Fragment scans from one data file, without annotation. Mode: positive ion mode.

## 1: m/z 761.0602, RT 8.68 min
Product m/z | Relative
184.0733 | 100
185.0768 | 3
86.0964 | 2

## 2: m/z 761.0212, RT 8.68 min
Product m/z | Relative
184.0733 | 100
86.0964 | 2
185.0769 | 1

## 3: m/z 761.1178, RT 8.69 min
Product m/z | Relative
184.0734 | 100
185.0769 | 5
86.0964 | 2

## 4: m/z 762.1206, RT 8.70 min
Product m/z | Relative
184.0733 | 100
185.0769 | 16
86.0964 | 2
186.0777 | 2

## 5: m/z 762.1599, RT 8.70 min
Product m/z | Relative
184.0732 | 100
185.0767 | 17
86.0964 | 2
186.0776 | 2

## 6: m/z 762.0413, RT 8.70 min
Product m/z | Relative
184.0733 | 100
185.0767 | 16
86.0964 | 2
186.0776 | 2

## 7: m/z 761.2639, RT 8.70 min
Product m/z | Relative
184.0734 | 100
185.0768 | 5
86.0964 | 2

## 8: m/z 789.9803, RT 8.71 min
Product m/z | Relative
605.5505 | 100
95.0856 | 6
265.2524 | 5
184.0733 | 4
97.1012 | 4
81.0700 | 3
83.0855 | 3
109.1013 | 3
352.2842 | 3
71.0857 | 3
267.2679 | 3
111.1169 | 3
57.0702 | 2
339.2896 | 2

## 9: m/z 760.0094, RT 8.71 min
Product m/z | Relative
184.0734 | 100
86.0965 | 2

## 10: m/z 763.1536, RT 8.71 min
Product m/z | Relative
184.0733 | 100
185.0768 | 27
186.0777 | 13
86.0964 | 2

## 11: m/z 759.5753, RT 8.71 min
Product m/z | Relative
184.0732 | 100
86.0964 | 2

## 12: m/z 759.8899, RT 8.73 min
Product m/z | Relative
184.0733 | 100
86.0964 | 1

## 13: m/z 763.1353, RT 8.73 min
Product m/z | Relative
184.0734 | 100
185.0769 | 27
186.0778 | 13
86.0965 | 2

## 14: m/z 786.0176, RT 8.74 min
Product m/z | Relative
184.0733 | 100
86.0964 | 2

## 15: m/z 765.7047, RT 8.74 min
Product m/z | Relative
184.0734 | 100
186.0778 | 75
185.0770 | 47
187.0815 | 23
188.0812 | 4
605.6111 | 3
440.9674 | 3
153.0928 | 3
125.8424 | 3

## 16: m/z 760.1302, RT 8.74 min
Product m/z | Relative
184.0733 | 100
86.0964 | 2

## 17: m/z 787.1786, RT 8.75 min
Product m/z | Relative
184.0733 | 100
185.0768 | 5
86.0964 | 2

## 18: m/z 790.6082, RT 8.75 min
Product m/z | Relative
605.5504 | 100
184.0733 | 7
95.0856 | 5
265.2523 | 5
97.1012 | 4
81.0699 | 4
109.1012 | 4
606.5538 | 4
352.2841 | 3
83.0856 | 3
185.0770 | 3
186.0777 | 3
71.0857 | 3
57.0702 | 3

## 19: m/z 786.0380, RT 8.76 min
Product m/z | Relative
184.0734 | 100
86.0965 | 2

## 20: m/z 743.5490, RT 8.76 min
Product m/z | Relative
602.5223 | 100
313.2738 | 34
314.2766 | 27
184.0735 | 19
601.5157 | 7
57.0702 | 5
95.0858 | 5
121.1017 | 4
341.3072 | 4
71.0857 | 4
147.1171 | 3
624.6474 | 3
144.9865 | 3
676.7159 | 3

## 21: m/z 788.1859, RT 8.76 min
Product m/z | Relative
184.0733 | 100
185.0768 | 15
186.0776 | 2
86.0964 | 2

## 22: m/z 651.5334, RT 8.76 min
Product m/z | Relative
651.5396 | 100
67.0545 | 18
476.4286 | 15
91.0543 | 14
95.0860 | 13
109.1011 | 13
134.8510 | 11
459.0809 | 11
261.2592 | 10

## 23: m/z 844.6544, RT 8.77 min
Product m/z | Relative
184.0734 | 100
786.6037 | 12
141.1508 | 1
112.9312 | 1
373.2755 | 1
126.9475 | 1
163.1109 | 1
75.0247 | 1

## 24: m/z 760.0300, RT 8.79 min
Product m/z | Relative
184.0733 | 100
86.0964 | 2

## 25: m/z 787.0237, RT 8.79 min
Product m/z | Relative
184.0733 | 100
185.0768 | 4
86.0965 | 2

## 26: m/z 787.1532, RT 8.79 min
Product m/z | Relative
184.0733 | 100
185.0768 | 5
86.0964 | 2

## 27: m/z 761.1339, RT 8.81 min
Product m/z | Relative
184.0734 | 100
185.0768 | 5
86.0964 | 2

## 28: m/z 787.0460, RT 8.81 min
Product m/z | Relative
184.0733 | 100
185.0768 | 5
86.0964 | 3

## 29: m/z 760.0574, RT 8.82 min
Product m/z | Relative
184.0734 | 100
86.0965 | 2

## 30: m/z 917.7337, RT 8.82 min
Product m/z | Relative
184.0734 | 100
657.5809 | 15
786.5947 | 13
872.3762 | 3
902.9702 | 3
553.7894 | 3
67.0489 | 3

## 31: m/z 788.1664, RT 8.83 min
Product m/z | Relative
184.0734 | 100
185.0769 | 15
86.0964 | 2
186.0777 | 2

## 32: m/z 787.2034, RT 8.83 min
Product m/z | Relative
184.0733 | 100
185.0768 | 5
86.0964 | 2

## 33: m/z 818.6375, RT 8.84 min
Product m/z | Relative
184.0737 | 100
633.5740 | 31
760.5814 | 11
632.5683 | 6
677.5465 | 6
265.0489 | 4
443.3073 | 4
123.1550 | 3
611.7949 | 3
213.8805 | 3
313.2721 | 3
116.9619 | 3
327.4008 | 3
328.8714 | 3

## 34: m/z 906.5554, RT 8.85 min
Product m/z | Relative
808.5829 | 100
625.5201 | 64
749.5100 | 62
146.9818 | 50
314.7143 | 10
292.3040 | 9
197.8213 | 8
556.3704 | 8
603.5281 | 8

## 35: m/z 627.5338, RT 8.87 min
Product m/z | Relative
339.2906 | 100
549.8091 | 96
627.5296 | 86
412.9171 | 79
115.0337 | 76
165.9392 | 75
176.9772 | 69
77.8888 | 66
253.9004 | 61
87.0125 | 58

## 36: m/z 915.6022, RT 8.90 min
Product m/z | Relative
915.6008 | 100
659.3596 | 13
753.5488 | 4
380.3624 | 3
648.3105 | 3
259.8654 | 3
378.2133 | 3
853.6082 | 3
784.7132 | 3
458.7361 | 3
453.2061 | 3
229.0767 | 3
381.9877 | 3
76.9506 | 3

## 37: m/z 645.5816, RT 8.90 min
Product m/z | Relative
645.5864 | 100
81.0701 | 25
133.0859 | 23
507.4608 | 14
446.5477 | 13
326.9774 | 13
97.1019 | 13

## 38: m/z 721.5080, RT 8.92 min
Product m/z | Relative
184.0735 | 100
59.0608 | 60
580.5290 | 53
579.5263 | 22
578.5215 | 12
185.0775 | 11
95.0856 | 4
123.1167 | 1
83.0857 | 1
86.0963 | 1
69.0700 | 1
57.0703 | 1
240.2389 | 1
93.0527 | 1

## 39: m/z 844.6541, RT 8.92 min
Product m/z | Relative
184.0734 | 100
786.5953 | 10
659.5874 | 4
79.9103 | 2
113.0926 | 2
197.0477 | 2
95.9742 | 2

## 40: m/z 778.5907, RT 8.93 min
Product m/z | Relative
116.1435 | 100
593.5493 | 15
184.0734 | 9
74.0965 | 3
185.0768 | 2
186.0788 | 2
515.3605 | 2
701.8837 | 2
87.9240 | 2
101.1261 | 1

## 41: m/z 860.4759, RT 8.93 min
Product m/z | Relative
762.5023 | 100
498.4091 | 6
564.5594 | 6
477.2334 | 6
184.0702 | 5
88.0837 | 5
70.0440 | 5

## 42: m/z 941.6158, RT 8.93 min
Product m/z | Relative
941.6176 | 100
733.2106 | 5
696.0744 | 5
474.4772 | 5
543.5187 | 5

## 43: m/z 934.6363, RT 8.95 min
Product m/z | Relative
657.5809 | 100
92.0154 | 8
129.7491 | 7
200.4050 | 7
73.7012 | 7
125.1886 | 7
72.6626 | 6

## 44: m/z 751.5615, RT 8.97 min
Product m/z | Relative
88.1121 | 100
184.0734 | 96
185.0771 | 33
186.0779 | 26
89.1152 | 11
187.0812 | 4
363.2891 | 4
86.0964 | 3

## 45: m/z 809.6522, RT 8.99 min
Product m/z | Relative
184.0734 | 100
146.9817 | 5
626.5173 | 5
86.0964 | 2
750.5104 | 2
378.6940 | 1
710.6215 | 1
163.9411 | 1
581.4141 | 1

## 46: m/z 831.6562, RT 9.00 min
Product m/z | Relative
603.5336 | 100
88.1124 | 16
184.0738 | 16
492.4533 | 9
542.4149 | 8
397.8004 | 8
292.0840 | 7
274.9074 | 7
96.0852 | 6
60.0432 | 5
64.9649 | 5

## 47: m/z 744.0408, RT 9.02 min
Product m/z | Relative
603.5349 | 100
265.2525 | 8
95.0856 | 4
83.0856 | 3
109.1012 | 3
81.0699 | 3
308.2947 | 3
339.2893 | 3
135.1168 | 2
121.1012 | 2
97.1012 | 2
69.0700 | 2
247.2421 | 2
111.1169 | 2

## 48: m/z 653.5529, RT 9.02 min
Product m/z | Relative
653.5530 | 100
81.0699 | 44
406.2877 | 34
314.8105 | 32
86.9238 | 32
378.6912 | 31
388.9500 | 29
95.0853 | 29
67.9725 | 28
209.1653 | 27
119.8366 | 26
70.0715 | 26
67.0546 | 25
208.8652 | 25

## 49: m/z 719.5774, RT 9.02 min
Product m/z | Relative
578.5226 | 100
184.0734 | 73
185.0769 | 10
577.5194 | 8
95.0855 | 4
579.5250 | 3
81.0700 | 3
97.1012 | 3
83.0856 | 3
57.0703 | 2
719.5784 | 2
71.0857 | 2
109.1012 | 2
123.1166 | 2

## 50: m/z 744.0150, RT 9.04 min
Product m/z | Relative
603.5347 | 100
265.2523 | 9
95.0855 | 4
83.0855 | 4
81.0699 | 3
135.1168 | 3
97.1012 | 3
109.1012 | 3
339.2892 | 3
121.1011 | 3
69.0700 | 3
247.2418 | 2
308.2945 | 2
111.1168 | 2

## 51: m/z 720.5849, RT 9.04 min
Product m/z | Relative
184.0734 | 100
185.0769 | 14
579.5253 | 14
186.0780 | 6
720.5845 | 3
59.0607 | 2
86.0965 | 2
578.5231 | 2
577.5203 | 1

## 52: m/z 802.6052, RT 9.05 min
Product m/z | Relative
603.5353 | 100
59.0607 | 82
184.0736 | 26
788.7934 | 6
318.1776 | 6
136.0282 | 6
174.8976 | 5
313.1146 | 5
233.9733 | 5
65.0554 | 5
88.8961 | 4

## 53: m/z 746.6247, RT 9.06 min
Product m/z | Relative
605.5414 | 100
184.0733 | 27
604.5382 | 15
603.5347 | 9
265.2524 | 5
266.2558 | 5
95.0856 | 4
83.0856 | 4
185.0770 | 4
81.0699 | 4
69.0700 | 3
109.1012 | 3
97.1013 | 3
135.1168 | 3

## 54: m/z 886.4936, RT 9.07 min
Product m/z | Relative
788.5197 | 100
91.3671 | 18
172.6228 | 4
120.5699 | 4
179.2087 | 4

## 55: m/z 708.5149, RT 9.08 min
Product m/z | Relative
551.3293 | 100
607.3932 | 94
663.4565 | 62
495.2655 | 55
567.5273 | 12
349.7124 | 11
540.3686 | 9
109.0804 | 7
68.9405 | 7
52.9070 | 7
53.0679 | 6

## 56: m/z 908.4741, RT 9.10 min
Product m/z | Relative
788.5154 | 100
805.0162 | 8
666.4874 | 8
908.4788 | 7
114.0742 | 6
729.7825 | 6
105.1145 | 6

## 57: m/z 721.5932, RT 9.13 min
Product m/z | Relative
184.0734 | 100
59.0607 | 46
185.0769 | 15
721.5961 | 4
186.0781 | 2

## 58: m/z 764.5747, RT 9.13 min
Product m/z | Relative
102.1278 | 100
184.0732 | 9
60.0809 | 3
185.0768 | 2
186.0787 | 1
384.3364 | 1
483.5754 | 1
629.5539 | 1
443.5430 | 1
465.5633 | 1

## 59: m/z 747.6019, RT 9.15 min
Product m/z | Relative
184.0734 | 100
185.0771 | 16
186.0779 | 8
606.5435 | 6
747.5945 | 2
86.0964 | 2
604.5410 | 1
605.5441 | 1

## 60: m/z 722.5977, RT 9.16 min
Product m/z | Relative
184.0734 | 100
185.0770 | 27
186.0778 | 11
59.0607 | 5
722.5943 | 5
86.0965 | 2
60.0810 | 1

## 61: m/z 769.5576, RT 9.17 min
Product m/z | Relative
184.0734 | 100
628.5399 | 24
629.5515 | 10
341.3040 | 8
342.3083 | 3
560.2003 | 2
376.2791 | 2
131.8267 | 2
173.9926 | 2
130.1129 | 2
117.0916 | 2
58.0062 | 2
54.9339 | 1

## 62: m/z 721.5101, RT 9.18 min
Product m/z | Relative
184.0733 | 100
185.0768 | 12
86.0964 | 2

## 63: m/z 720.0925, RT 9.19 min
Product m/z | Relative
184.0734 | 100
86.0964 | 2

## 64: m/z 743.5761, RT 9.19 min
Product m/z | Relative
184.0734 | 100
603.5347 | 41
684.4996 | 13
743.5756 | 5
86.0964 | 5
146.9818 | 4
538.5261 | 4
71.0857 | 3
85.1012 | 2
57.0702 | 2
95.0855 | 1
81.0698 | 1
683.4995 | 1
560.5094 | 1

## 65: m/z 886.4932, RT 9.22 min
Product m/z | Relative
788.5175 | 100
694.9056 | 11
366.3249 | 11
70.0281 | 10

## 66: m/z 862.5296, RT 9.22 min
Product m/z | Relative
742.5690 | 100
184.0734 | 85
683.4958 | 74
724.1803 | 18
546.8946 | 15
320.9460 | 13
80.0816 | 13
312.9462 | 13
520.3702 | 13

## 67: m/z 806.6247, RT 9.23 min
Product m/z | Relative
184.0733 | 100
86.0965 | 3
341.2921 | 3
621.5676 | 3
466.3028 | 3
183.1845 | 3
140.0754 | 2

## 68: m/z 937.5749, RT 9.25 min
Product m/z | Relative
286.9902 | 100
937.5744 | 65
636.2101 | 7
185.0354 | 6
597.8306 | 6
267.7414 | 6
506.8164 | 5
450.7905 | 5
458.6797 | 5

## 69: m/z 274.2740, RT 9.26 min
Product m/z | Relative
274.2740 | 100
106.0862 | 1
63.0922 | 1

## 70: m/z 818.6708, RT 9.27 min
Product m/z | Relative
88.1121 | 100
596.0971 | 3
265.7288 | 2
102.8683 | 2
138.8959 | 2
159.8495 | 2

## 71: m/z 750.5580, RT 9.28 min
Product m/z | Relative
88.1122 | 100
184.0734 | 38
314.2772 | 23
313.2738 | 20
186.0777 | 17
185.0769 | 15
553.5115 | 14
315.2793 | 10
552.5052 | 8
551.5021 | 4
187.0806 | 3
238.0775 | 1
57.0702 | 1

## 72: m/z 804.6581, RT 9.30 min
Product m/z | Relative
184.0734 | 100
619.5680 | 30
74.0966 | 28
186.0789 | 5
404.1098 | 5
59.0492 | 4

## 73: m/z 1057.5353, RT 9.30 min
Product m/z | Relative
937.5772 | 100
286.9906 | 70
728.1729 | 10
184.1295 | 9
493.7855 | 9
163.9511 | 9
538.5517 | 8
139.1757 | 8
471.8982 | 8
84.9018 | 7

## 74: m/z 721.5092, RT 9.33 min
Product m/z | Relative
184.0735 | 100
185.0770 | 12
59.0608 | 3
86.0965 | 2

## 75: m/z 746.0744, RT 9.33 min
Product m/z | Relative
184.0734 | 100
86.0964 | 2

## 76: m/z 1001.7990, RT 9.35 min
Product m/z | Relative
1001.7999 | 100
662.8368 | 4
612.3798 | 4
735.9359 | 4
142.9911 | 3
78.8702 | 3

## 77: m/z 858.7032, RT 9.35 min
Product m/z | Relative
102.1279 | 100
184.0729 | 53
283.9286 | 9
392.7398 | 8

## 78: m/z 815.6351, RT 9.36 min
Product m/z | Relative
59.0607 | 100
184.0730 | 6

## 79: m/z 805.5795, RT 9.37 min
Product m/z | Relative
805.5789 | 100
184.0738 | 37
523.3278 | 11
180.1931 | 6
308.1908 | 6
282.2430 | 6
149.8437 | 6
62.9356 | 5
129.1460 | 5

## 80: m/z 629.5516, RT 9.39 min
Product m/z | Relative
629.5514 | 100
85.1012 | 26
355.1600 | 22
57.0703 | 21
109.1009 | 21
277.7590 | 19
330.8534 | 19
214.9615 | 18
184.1600 | 17

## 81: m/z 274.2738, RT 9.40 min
Product m/z | Relative
274.2741 | 100
91.3741 | 6
127.7242 | 1
233.5631 | 1

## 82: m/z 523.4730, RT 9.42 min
Product m/z | Relative
523.4668 | 100
71.0858 | 67
57.0703 | 57
85.1014 | 24
95.0856 | 23
97.1014 | 18
83.0857 | 15
57.0338 | 15
109.1012 | 14
67.0545 | 14
292.7173 | 11
324.3081 | 10
141.0967 | 8
58.9154 | 8

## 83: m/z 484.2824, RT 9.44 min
Product m/z | Relative
129.0545 | 100
111.0442 | 78
218.7861 | 61
176.0276 | 57
327.1978 | 56
101.8905 | 51
53.9827 | 47

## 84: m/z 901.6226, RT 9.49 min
Product m/z | Relative
901.6223 | 100
739.5633 | 5
543.7561 | 3
444.7518 | 3
229.9634 | 3
431.4656 | 3
304.7777 | 2
176.8259 | 2

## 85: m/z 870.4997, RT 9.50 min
Product m/z | Relative
772.5226 | 100
364.7525 | 6
417.7556 | 6
100.1322 | 4

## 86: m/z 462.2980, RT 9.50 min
Product m/z | Relative
294.5169 | 100
249.0147 | 93
135.9420 | 92
162.4787 | 89
65.8048 | 83
56.9464 | 73

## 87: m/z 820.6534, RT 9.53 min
Product m/z | Relative
184.0733 | 100
635.5896 | 30
762.6030 | 9
634.5836 | 5
633.5784 | 2
266.2572 | 1
97.1013 | 1
402.3838 | 1
184.7914 | 1
602.8099 | 1
525.9300 | 1
503.4795 | 1
365.1704 | 1

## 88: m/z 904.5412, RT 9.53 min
Product m/z | Relative
784.5836 | 100
725.5112 | 51
601.5206 | 45
146.9818 | 40
185.0983 | 9
406.1827 | 7
669.8691 | 7

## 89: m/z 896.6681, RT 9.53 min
Product m/z | Relative
313.2732 | 100
537.5241 | 47
71.0856 | 14
485.3337 | 8

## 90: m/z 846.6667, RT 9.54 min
Product m/z | Relative
184.0735 | 100
661.6050 | 80
788.6102 | 14
660.5980 | 13
748.5161 | 11
659.6003 | 9
661.5060 | 4
816.1723 | 4
351.9898 | 3
163.1428 | 3
95.0854 | 3
69.0696 | 2
61.9062 | 2

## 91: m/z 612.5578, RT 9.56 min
Product m/z | Relative
383.4730 | 100
69.9954 | 96
345.1774 | 95
97.1241 | 80

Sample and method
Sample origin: Homo sapiens
Mass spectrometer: Thermo Q Exactive Orbitrap
Strain: 22Rv1
Genotype: THEM6 knockout 1 (CRISPR)
Extract: butanol-methanol 1:1
Material: prostate cancer cells
Sample: condition: 22rv1_T6_KO1; chromatography: Reversed phase; Acquity CSH C18 (100 x 2.1mm, 1.7um)
Title: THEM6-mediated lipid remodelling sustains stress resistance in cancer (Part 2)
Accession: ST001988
